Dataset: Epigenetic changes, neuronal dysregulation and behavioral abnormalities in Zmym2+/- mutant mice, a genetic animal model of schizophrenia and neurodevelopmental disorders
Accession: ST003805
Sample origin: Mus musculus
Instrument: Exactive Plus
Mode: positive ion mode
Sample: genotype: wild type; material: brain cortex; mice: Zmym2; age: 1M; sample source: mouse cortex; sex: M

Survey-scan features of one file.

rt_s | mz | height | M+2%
22 | 450.158 | 1.9e5 | -
29 | 238.067 | 2.4e5 | -
29 | 413.267 | 7.9e4 | -
30 | 237.075 | 5.6e5 | -
33 | 429.241 | 1.5e5 | -
34 | 290.847 | 1.9e5 | -
34 | 274.873 | 1.9e5 | -
34 | 364.053 | 4.8e5 | 7
34 | 380.027 | 4.1e5 | 14
34 | 448.015 | 1.2e5 | -
34 | 463.989 | 7.5e4 | -
34 | 222.988 | 2.0e5 | -
34 | 265.112 | 1.9e5 | -
34 | 553.169 | 1.7e5 | -
34 | 421.112 | 1.6e5 | -
34 | 348.079 | 1.2e5 | -
34 | 437.085 | 1.1e5 | -
34 | 480.091 | 1.0e5 | -
35 | 465.092 | 3.9e5 | 15
35 | 459.037 | 2.8e5 | 17
35 | 464.118 | 1.2e5 | -
35 | 260.197 | 1.1e5 | -
35 | 236.992 | 9.0e4 | -
35 | 405.138 | 8.6e4 | -
35 | 246.181 | 7.4e4 | -
35 | 222.029 | 6.2e5 | 7
35 | 433.144 | 5.3e5 | -
35 | 443.063 | 2.0e5 | 11
35 | 323.084 | 1.9e5 | -
35 | 454.154 | 1.6e5 | -
35 | 345.067 | 7.4e4 | -
35 | 537.196 | 7.2e4 | -
35 | 411.162 | 2.8e5 | -
35 | 542.232 | 2.1e5 | -
35 | 282.049 | 1.6e5 | 13
35 | 307.110 | 1.6e5 | -
35 | 448.099 | 1.5e5 | -
35 | 438.180 | 1.4e5 | -
35 | 574.133 | 1.1e5 | -
35 | 432.125 | 8.9e4 | -
